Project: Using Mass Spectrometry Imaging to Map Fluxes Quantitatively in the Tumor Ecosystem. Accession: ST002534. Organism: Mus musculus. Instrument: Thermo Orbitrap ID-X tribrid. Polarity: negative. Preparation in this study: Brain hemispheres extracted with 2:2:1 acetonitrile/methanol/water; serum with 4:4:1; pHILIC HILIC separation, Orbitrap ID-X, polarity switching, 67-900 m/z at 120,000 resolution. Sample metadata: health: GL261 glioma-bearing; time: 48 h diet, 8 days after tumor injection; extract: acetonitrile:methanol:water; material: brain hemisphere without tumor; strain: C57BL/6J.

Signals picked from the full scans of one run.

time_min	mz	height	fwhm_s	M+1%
4.12	272.086	3.1e4	11	21
4.12	98.967	1.4e4	11	-
4.12	235.120	1.0e4	9	-
4.12	400.262	7.9e3	26	21
4.12	272.084	7.8e3	14	-
4.12	267.066	7.4e3	14	-
4.12	78.967	6.8e3	50	-
4.12	270.079	6.3e3	7	-
4.12	140.986	6.2e3	31	-
4.12	273.087	5.9e3	11	-
4.12	271.083	5.9e3	13	-
4.12	234.117	5.7e3	9	-
4.12	92.022	5.4e3	24	-
4.12	535.155	5.0e3	11	-
4.12	325.032	4.3e3	11	-
4.12	540.173	4.2e3	9	49
4.12	215.006	4.1e3	11	-
4.12	272.082	3.9e3	13	-
4.12	148.040	3.8e3	101	-
4.12	171.139	3.3e3	110	-
4.12	819.722	3.1e3	11	-
4.12	233.013	2.8e3	16	-
4.12	522.239	2.5e3	20	-
4.12	632.299	2.3e3	22	-
4.12	138.890	2.3e3	20	-
4.12	74.991	2.2e3	16	-
4.12	116.025	2.2e3	20	-
4.12	217.003	1.9e3	13	-
4.12	179.056	1.8e3	22	-
4.15	123.902	3.1e4	29	-
4.15	208.935	2.7e4	22	-
4.15	135.895	2.5e4	18	5
4.15	308.067	2.5e4	13	27
4.15	173.009	2.4e4	7	-
4.15	276.104	1.4e4	11	13
4.15	132.900	1.3e4	11	-
4.15	268.070	1.3e4	11	29
4.15	614.538	1.1e4	14	-
4.15	87.009	8.7e3	27	-
4.15	125.899	7.6e3	24	-
4.15	614.284	6.9e3	20	105
4.15	307.063	6.9e3	11	-
4.15	576.148	6.6e3	11	46
4.15	571.128	6.6e3	11	39
4.15	306.060	6.3e3	11	-
4.15	233.113	5.8e3	9	-
4.15	621.545	3.2e3	14	88
4.15	232.110	3.2e3	9	-
4.15	234.010	3.1e3	16	-
4.15	819.712	3.1e3	11	-
4.15	309.061	3.1e3	9	-
4.15	169.834	3.0e3	16	-
4.15	175.063	2.9e3	9	-
4.15	117.019	2.7e3	37	-
4.15	153.868	2.7e3	18	-
4.15	311.077	2.5e3	13	-
4.15	624.791	2.4e3	15	-
4.15	330.049	2.3e3	13	-
4.15	237.025	2.3e3	64	-
4.15	68.996	2.0e3	14	-
4.15	575.140	1.9e3	7	-
4.15	230.103	1.9e3	7	-
4.18	126.905	2.7e4	75	-
4.18	267.068	1.8e4	14	-
4.18	94.979	1.2e4	9	-
4.18	149.045	1.2e4	7	-
4.18	232.013	9.7e3	16	-
4.18	210.932	9.4e3	22	-
4.18	173.494	7.7e3	13	-
4.18	103.038	6.8e3	9	-
4.18	119.035	6.5e3	9	-
4.18	177.070	6.2e3	11	-
4.18	75.009	5.8e3	18	-
4.18	178.073	5.0e3	9	-
4.18	176.067	4.8e3	11	-
4.18	286.912	4.5e3	22	-
4.18	167.837	4.5e3	18	-
4.18	116.934	3.9e3	46	-
4.18	288.909	2.4e3	16	-
4.18	129.056	2.4e3	79	-
4.18	574.138	1.8e3	9	-
4.18	288.778	1.6e3	18	-
4.21	226.012	3.5e4	18	8
4.21	132.868	2.5e4	13	-
4.21	98.967	1.8e4	9	-
4.21	426.286	1.5e4	26	-
4.21	134.865	1.3e4	18	-
4.21	92.928	1.2e4	9	-
4.21	94.925	8.4e3	7	-
4.21	231.010	8.1e3	18	-
4.21	136.863	6.8e3	16	-
4.21	232.003	5.3e3	18	-
4.21	819.387	4.8e3	15	50
4.21	215.006	4.7e3	9	-
4.21	174.957	4.2e3	22	-
4.21	124.988	3.9e3	13	-
4.21	245.007	3.7e3	14	-
4.21	187.098	3.6e3	13	-
4.21	179.029	3.3e3	26	-
4.21	132.030	3.2e3	11	-
4.21	165.040	3.0e3	9	-
4.21	314.905	2.8e3	11	-
4.21	189.004	2.8e3	26	-
4.21	820.056	2.7e3	20	88
4.21	397.080	2.6e3	9	-
4.21	621.296	2.5e3	35	101
4.21	116.035	2.5e3	68	-
4.21	330.068	2.4e3	16	-
4.21	209.934	2.4e3	20	-
4.21	130.957	2.0e3	18	-
4.21	155.865	1.8e3	14	-
4.21	171.832	1.8e3	11	-
4.21	211.986	1.7e3	18	-
4.21	211.996	1.6e3	14	-
4.24	142.998	2.6e4	18	7
4.24	119.035	2.1e4	7	-
4.24	235.014	1.9e4	18	-
4.24	230.006	1.7e4	16	-
4.24	138.040	1.5e4	11	-
4.24	197.808	1.4e4	9	-
4.24	195.811	8.7e3	14	-
4.24	137.036	8.5e3	7	-
4.24	246.057	7.8e3	16	-
4.24	173.496	6.9e3	20	-
4.24	199.805	6.2e3	7	-
4.24	196.065	5.7e3	16	-
4.24	615.038	4.0e3	20	-
4.24	621.798	3.4e3	7	-
4.24	87.003	2.8e3	33	-
4.24	248.054	2.7e3	16	-
4.24	232.032	2.6e3	20	-
4.24	320.994	2.5e3	11	-
4.24	148.015	2.5e3	16	-
4.24	136.862	2.2e3	26	-
4.24	160.842	2.0e3	13	-
4.24	330.919	1.7e3	14	-
4.27	76.969	3.4e4	11	-
4.27	111.009	2.9e4	58	5
4.27	228.990	2.5e4	20	-
4.27	92.034	1.5e4	11	-
4.27	136.033	1.4e4	11	-
4.27	89.024	1.3e4	5	-
4.27	137.037	7.4e3	11	-
4.27	331.070	6.6e3	11	-
4.27	312.908	4.8e3	16	-
4.27	103.022	3.9e3	31	-
4.27	111.007	3.8e3	7	-
4.27	142.997	2.8e3	16	-
4.27	327.057	2.3e3	13	-
4.27	410.293	2.0e3	26	-
4.30	112.987	2.6e4	16	3
4.30	179.056	1.5e4	7	-
4.30	187.061	1.1e4	13	-
4.30	125.900	1.1e4	15	-
4.30	163.061	6.3e3	7	-
4.30	134.036	6.0e3	29	-
4.30	614.288	5.8e3	13	20
4.30	83.014	5.0e3	18	-
4.30	143.071	3.5e3	13	-
4.33	129.017	9.1e3	7	-
4.33	199.038	2.4e3	9	-
4.33	117.001	1.7e3	35	-
4.37	190.036	1.3e4	17	-
4.37	89.024	9.0e3	11	-
4.37	148.043	7.1e3	11	-
4.37	130.931	5.5e3	9	-
4.37	94.030	1.7e3	75	-
4.37	194.991	1.7e3	17	-
4.40	173.009	3.5e4	11	-
4.40	85.030	1.4e4	72	-
4.40	71.014	1.1e4	23	-
4.40	102.020	7.2e3	31	-
4.40	99.008	5.9e3	29	-
4.40	614.539	4.7e3	8	-
4.40	365.036	3.5e3	15	-
4.40	347.026	3.4e3	17	-
4.40	155.947	3.1e3	8	-
4.40	361.007	2.3e3	17	-
4.40	305.082	2.2e3	9	-
4.40	450.948	2.1e3	21	-
4.40	148.033	2.1e3	33	-
4.40	209.067	2.0e3	13	-
4.43	163.061	3.5e4	11	6
4.43	181.029	1.2e4	8	17
4.43	99.926	9.3e3	21	-
4.43	170.997	3.9e3	11	-
4.43	169.081	1.8e3	9	-
4.46	95.980	3.2e4	15	-
4.46	157.123	8.1e3	8	13
4.46	149.047	5.3e3	9	-
4.46	102.056	4.3e3	9	-
4.46	147.028	3.5e3	21	-
4.46	121.041	3.2e3	15	-
4.46	255.229	2.2e3	21	-
4.46	136.040	2.1e3	27	-
4.46	632.173	1.8e3	21	-
4.46	546.938	1.8e3	23	-
4.49	194.906	3.4e4	23	-
4.49	75.962	1.7e4	19	-
4.49	260.036	9.4e3	23	-
